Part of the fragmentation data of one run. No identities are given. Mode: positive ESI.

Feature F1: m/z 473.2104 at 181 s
+++ [above 30% of base peak]	473.2166, 427.2163
++ [5-30%]	455.1988, 189.1215, 413.1955, 471.2104, 145.0536, 395.1844, 207.1364, 209.1500, 367.1868, 85.0259, 411.2148, 175.0717, 151.1136, 342.2157, 133.0598, 363.1903, 153.0642, 429.1973, 188.0779, 243.0827, 239.1442, 471.1736, 87.0411, 145.0993, 165.1312, 191.1393, 409.2018, 134.0571, 307.1654, 149.1305, 171.1126, 194.1127, 228.0738, 321.1873

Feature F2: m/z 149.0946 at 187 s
+++ [above 30% of base peak]	149.0935
++ [5-30%]	130.0054, 146.0310, 123.0446, 105.0748, 106.9901, 121.1035, 135.0733, 83.0778, 128.0215

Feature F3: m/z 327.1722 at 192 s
+++ [above 30% of base peak]	327.1715
++ [5-30%]	271.0992, 239.0653, 285.1132, 207.0667, 177.0535, 199.0948, 297.1104, 240.0706, 215.0523, 222.0419
+ [below 5%]	117.0683, 315.0740, 121.1010, 214.1044, 285.0792, 265.0839, 314.1390, 207.9600, 217.0987, 121.0617, 243.0093, 124.9889, 158.0930, 307.0154, 173.0591, 267.1045, 131.0732, 167.1063, 247.1309, 255.0595, 237.0333, 297.0786, 321.0727, 325.1303, 97.0648

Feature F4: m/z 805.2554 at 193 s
+++ [above 30% of base peak]	329.1022
++ [5-30%]	497.1469, 330.1045, 283.0967, 270.0870, 253.0849, 643.2032, 498.1445, 207.0688, 177.0497, 625.1890, 644.2136
+ [below 5%]	255.0643, 279.0598, 201.0543, 412.1887, 802.1923, 284.0978, 607.1536, 539.1530

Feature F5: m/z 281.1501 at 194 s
+++ [above 30% of base peak]	281.1516
++ [5-30%]	121.0275, 267.1485, 200.1260, 192.1272, 139.0361, 168.1173, 271.1436, 277.1165, 259.1334, 110.9734, 206.1331, 236.1275, 271.0993, 220.0242, 85.0591, 97.0261, 131.0546, 204.0311, 137.0522, 155.0714, 199.1213, 204.1357, 261.0816, 161.0594, 257.1245, 165.0839, 209.0940, 219.0590, 93.0703, 144.0570, 210.1365, 194.1271, 203.1197, 139.0093, 212.0344

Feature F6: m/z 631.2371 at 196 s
+++ [above 30% of base peak]	631.2361, 409.1092
++ [5-30%]	207.0640, 245.1126, 629.2148, 375.0381, 410.1093, 629.3146, 177.0509, 628.2225, 391.1029, 297.1020, 349.0844, 175.0375
+ [below 5%]	369.1111, 605.0828, 317.0553, 208.0624, 621.2139, 588.2559, 629.1403, 318.0723, 147.0386, 383.2486, 579.1099, 497.1056, 217.0800, 357.1977, 246.1153

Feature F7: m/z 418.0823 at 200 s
+++ [above 30% of base peak]	347.0713, 418.0842, 332.0541
++ [5-30%]	387.0808, 175.0331, 347.0378, 229.0662, 258.0850, 267.1060, 205.0360, 273.1060, 386.1697, 259.1180, 327.1288, 180.0894, 244.0626, 279.0402, 376.0676, 318.1022, 355.1502, 381.0702, 398.1323, 409.0876, 393.1331, 375.1168, 241.1192, 274.2325, 81.0706, 187.0620, 340.1034, 389.0964, 228.0706, 275.0955, 310.1415, 295.0934, 298.0983

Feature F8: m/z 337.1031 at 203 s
+++ [above 30% of base peak]	337.1024
++ [5-30%]	207.0637, 177.0510, 294.0837, 145.0454, 120.0777, 137.0956, 147.0798, 147.0420, 207.0362, 312.0739, 316.1016, 103.0320, 132.0902, 296.1018, 317.1633, 171.0212, 186.0939, 270.2540, 309.1271, 268.8616, 312.9107, 137.0555, 323.1136, 324.8353, 79.0529, 175.0339, 221.0105, 321.1704, 260.0424, 331.0754, 136.1077, 143.0497, 155.0489, 202.1427, 221.1502

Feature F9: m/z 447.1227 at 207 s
+++ [above 30% of base peak]	447.1220
++ [5-30%]	83.0499, 233.1020, 315.1525, 341.0296, 377.0500, 287.1496, 249.0751, 298.0593, 110.9775, 326.0048, 213.0802, 179.0583, 445.2164, 145.0714, 337.1816, 383.6841, 184.0355, 145.0981, 167.1053, 184.9939, 185.1051, 266.0920, 181.0455, 245.1137, 251.1660, 267.1689, 294.1590, 315.1180, 316.1557, 145.0401, 179.1290, 326.0812, 350.0952, 351.2187, 315.0269

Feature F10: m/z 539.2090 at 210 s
+++ [above 30% of base peak]	453.1729, 539.2098
++ [5-30%]	454.1770, 435.1602, 177.0503, 537.2663, 122.1009, 309.1861, 436.1833, 536.3110, 510.0110, 291.1087, 537.2267, 231.0746, 271.1273, 507.4914, 139.1086, 223.0591, 234.1181, 127.0370, 173.8211, 453.1308, 177.8023, 206.1276, 307.0810, 373.0347, 133.0298, 247.0593, 133.1035, 161.0557, 217.1142, 235.1423, 209.1522, 252.0730, 163.1086, 307.2604

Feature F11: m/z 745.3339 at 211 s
+++ [above 30% of base peak]	745.3297, 717.3344
++ [5-30%]	743.1760, 743.3442, 743.2180, 233.1204, 413.1614, 718.3278, 743.2594, 207.0449, 320.1611, 385.1351, 137.0567, 369.1189, 719.3380, 204.0751, 366.1342, 317.1352, 432.1745, 125.0578, 167.0722
+ [below 5%]	510.6794, 743.1246, 177.0502, 213.0954, 251.1286, 291.0960, 288.1290, 167.1186, 355.1747, 641.2958, 268.1355, 650.2060, 375.1447, 447.2275, 135.1198

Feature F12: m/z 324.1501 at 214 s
+++ [above 30% of base peak]	315.1432, 300.1381, 314.1355
++ [5-30%]	306.1440, 199.1136, 292.1379, 254.1308, 123.1156, 324.1515, 173.0106, 316.1303, 158.9970, 239.1344, 293.1455, 219.0163, 191.0249, 305.1234, 300.1064, 93.0687, 121.0999, 220.9982, 215.2225, 139.1075, 135.1160, 278.1432, 145.0549, 116.9878, 253.1341, 167.0428, 177.0058, 167.1024, 238.0770, 245.1118, 302.1388, 223.1417, 231.0837

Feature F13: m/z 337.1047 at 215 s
+++ [above 30% of base peak]	337.1062
++ [5-30%]	95.0819, 165.1242, 206.0666, 318.2798, 87.0082, 325.0681, 259.0496, 335.2253, 297.0802, 316.1003, 171.1217, 276.1286, 305.0586, 224.0757, 270.1208, 287.2375, 323.1158, 162.0180, 220.0455, 293.0844, 127.0017, 197.0072, 85.0281, 168.0803, 207.0445, 298.0940, 302.0825, 137.0432, 147.0391, 159.1095, 249.0640, 325.1631, 203.9978, 267.0938, 119.0161

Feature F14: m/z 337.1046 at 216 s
+++ [above 30% of base peak]	337.1029
++ [5-30%]	121.0223, 127.0343, 145.0466, 195.0516, 328.1148, 109.0982, 254.1029, 182.0597, 205.0944, 285.0656, 316.1027, 165.1323, 147.1139, 308.1166, 86.0248, 109.0235, 145.1047, 179.0650, 207.0638, 267.0611, 308.1514, 310.1209, 255.7473, 128.0439, 148.1216, 326.1215, 335.1752, 205.1562, 295.0049, 130.0857, 256.1148
+ [below 5%]	204.1967, 301.2129

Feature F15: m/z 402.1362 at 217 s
+++ [above 30% of base peak]	269.0852, 278.0862, 105.0315, 350.1092
++ [5-30%]	307.0942, 298.0875, 226.0692, 235.0756, 142.9998, 127.0351, 219.0213, 270.0891, 395.1720, 296.0835, 320.1022, 353.1318, 224.0598, 351.1195, 349.0981, 259.0532, 259.0870, 145.0557, 180.0725, 402.1415, 280.0750, 301.1414, 335.1457, 184.0588, 400.2066, 173.0898, 175.0452, 215.0728, 97.0262, 233.1111, 185.1333, 226.2245

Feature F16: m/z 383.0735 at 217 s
+++ [above 30% of base peak]	105.0322
++ [5-30%]	383.0739, 106.0387, 105.0091, 177.1260, 323.0826, 257.1751
+ [below 5%]	278.0959, 87.0355, 106.0194, 330.6800, 367.2573, 242.1399, 185.0913, 203.1162, 362.1596, 362.6506

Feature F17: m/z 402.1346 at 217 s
+++ [above 30% of base peak]	269.0897, 350.1107, 105.0340, 278.0919, 298.0866, 307.0872, 127.0354
++ [5-30%]	235.0752, 353.1581, 237.0269, 268.0715, 163.1088, 205.0622, 217.0799, 211.0314, 221.0288, 145.0502, 179.0295, 226.0661, 256.0716, 392.1338, 125.0587, 298.0454, 393.1438, 119.0855, 327.1185, 189.1243, 259.0935, 143.0290, 207.0649, 173.0945, 280.0887, 335.1415, 165.0988, 195.1120, 201.0567

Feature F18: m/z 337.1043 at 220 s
+++ [above 30% of base peak]	337.1032
++ [5-30%]	197.0446, 237.0429, 272.1127, 265.0962, 303.1284, 171.0781, 189.0988, 200.0230, 135.0232, 143.0017, 203.1090, 203.1795, 207.0251, 231.7641, 296.0914, 305.0251, 235.1064, 316.6770
+ [below 5%]	159.0421, 256.1084, 258.8911, 147.1105, 158.1054, 187.0936, 248.0776, 290.8577, 320.1205, 177.0079, 283.1176, 292.0694, 257.0963, 314.9102, 196.1064, 207.0639, 312.9315

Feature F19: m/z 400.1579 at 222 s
+++ [above 30% of base peak]	134.0588, 400.1580
++ [5-30%]	391.1823, 283.1077, 369.1014, 340.1432, 109.0270, 170.9944, 280.0815, 177.0586, 219.0173, 116.0493, 296.0765, 145.0254, 284.0680, 319.0766, 234.0365, 80.0543, 207.0610, 119.0883, 286.1044, 383.2012, 255.0622, 281.0471, 296.1098, 331.0857, 348.6654, 370.0735, 271.0789, 375.7511, 255.0998, 325.0730, 358.6631, 360.8357, 369.1674, 388.0784

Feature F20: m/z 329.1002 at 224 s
+++ [above 30% of base peak]	329.1029, 299.0529
++ [5-30%]	314.0791, 327.1571, 149.0600, 300.0613, 271.0595
+ [below 5%]	181.0111, 84.0442, 203.1462, 153.0198, 143.0892, 271.0966, 178.9421, 204.0764, 160.0472, 211.0750

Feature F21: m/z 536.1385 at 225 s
+++ [above 30% of base peak]	288.0840, 536.1415, 271.1421
++ [5-30%]	289.1524, 433.1960, 273.0609, 289.0883, 415.1865
+ [below 5%]	272.1451, 164.0668, 453.1715, 290.1575

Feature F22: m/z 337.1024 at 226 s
+++ [above 30% of base peak]	337.1042
++ [5-30%]	197.0967, 207.0650, 196.0467, 296.1234, 335.2263, 181.9924, 239.1027, 159.0039, 335.1228, 121.1030, 224.0571, 316.0811, 130.0646, 305.0844, 263.0726, 241.0882, 265.1237, 323.0256, 235.0034, 185.0981, 301.1662, 318.1159, 286.0390, 289.1094, 294.9089, 161.1348, 295.1219, 317.9211, 329.1737, 165.9933, 230.0473
+ [below 5%]	316.0209, 286.0952, 325.1318

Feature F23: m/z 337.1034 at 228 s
+++ [above 30% of base peak]	337.1013
++ [5-30%]	207.0673, 194.1001, 188.0343, 286.1005, 154.0960, 294.0803, 221.1152, 317.0457, 144.9837, 246.0266, 283.1311, 330.1441, 224.0894, 154.0702, 269.1155, 175.0374, 265.1021, 284.0650, 315.0530, 129.0707, 209.0783, 106.0712, 123.1157, 201.0949, 235.0962, 240.1142, 325.1105, 244.9981, 248.0531, 181.0878, 294.9348, 155.0888, 116.9826, 286.0269, 316.3475

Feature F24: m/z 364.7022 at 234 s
+++ [above 30% of base peak]	86.0950, 136.0740
++ [5-30%]	332.1714, 308.1682, 363.1661, 339.1640, 167.0821, 157.0911, 183.1472, 363.1299, 285.1381, 126.0545, 224.1036, 185.0890, 354.6694, 345.1692, 354.1660, 282.1503, 309.1029, 311.1821, 299.0853, 321.6819, 145.0580, 222.0962, 280.6990, 332.6762, 243.1009, 355.6812, 135.1155, 193.0965, 277.1512
+ [below 5%]	165.0901, 345.1406, 361.0853, 335.1833, 259.0428

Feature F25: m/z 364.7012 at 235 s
+++ [above 30% of base peak]	86.0958
++ [5-30%]	363.1770, 136.0800, 339.1676, 323.6668, 354.6651, 308.1281, 249.1578, 87.0986, 273.1432, 327.1933, 148.0469, 130.0677, 209.0761, 125.1267, 129.9586, 176.0313, 354.1729, 191.0242, 224.1028, 199.0701, 263.0016, 318.1618, 119.0469, 120.0411, 183.0711, 345.1535, 139.1350, 180.0717, 208.0653, 266.1562, 348.1514, 120.0775, 207.0246, 100.0377, 236.0641

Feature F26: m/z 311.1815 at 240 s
+++ [above 30% of base peak]	311.1824
++ [5-30%]	290.1096, 309.2198, 309.1310, 279.1414, 288.0867, 229.1272, 228.0599, 263.1299, 247.1459, 228.1040, 309.1814
+ [below 5%]	121.0999, 179.1757, 147.0779, 246.0003, 299.1032, 101.0244, 241.1696, 133.0172, 293.1314, 175.0388, 191.7916, 199.0745, 309.0802, 97.0275, 107.0707, 158.9875, 217.9958, 270.9201, 256.8690, 295.1161, 148.0878

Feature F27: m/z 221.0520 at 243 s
+++ [above 30% of base peak]	207.0354, 189.0303, 198.0408, 180.0211, 219.0635, 179.0327, 210.0411
++ [5-30%]	173.0213, 191.0009, 85.0251, 198.0062, 205.1407, 154.0197, 182.0213, 200.0291, 201.0113, 210.0662, 217.7466, 147.0796, 174.0189, 209.0714, 181.0161, 214.8757, 177.0313, 186.0593, 190.0264, 191.0266, 197.0158, 218.9439

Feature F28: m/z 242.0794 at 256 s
+++ [above 30% of base peak]	242.0824
++ [5-30%]	227.0560, 189.0567, 215.0810, 195.0618, 187.0370, 159.0419, 226.1708
+ [below 5%]	224.0365, 174.0583, 154.0857, 226.1439, 223.1245, 203.9694, 172.0715, 232.0379, 221.0149, 198.1480, 200.9550

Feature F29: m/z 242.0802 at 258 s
+++ [above 30% of base peak]	242.0826
++ [5-30%]	227.0550, 176.0299, 230.1181, 218.0369, 189.0556, 219.0747, 187.0753, 230.9324, 175.0365, 196.0598, 166.9972, 230.0829, 123.1192, 194.9950, 124.1115, 173.0586, 215.0758, 226.1797
+ [below 5%]	201.0525, 158.9950

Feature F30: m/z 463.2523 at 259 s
+++ [above 30% of base peak]	341.1954, 323.1829
++ [5-30%]	305.1722, 359.2041, 342.1983, 179.1412, 324.1871, 161.1315, 287.1614, 197.1516, 127.0399, 95.0842, 151.0732
+ [below 5%]	119.0850, 237.1474, 263.1604, 173.1153

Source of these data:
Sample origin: Citrus sinensis
Acquired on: maXis 4G
Preparation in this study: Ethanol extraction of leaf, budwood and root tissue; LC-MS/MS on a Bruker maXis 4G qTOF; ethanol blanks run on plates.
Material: Roots
Genotype: rootstock Swingle
Disease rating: 3
Extract: ethanol
Setting: orchard grove
Strain: Valencia scion
Dataset: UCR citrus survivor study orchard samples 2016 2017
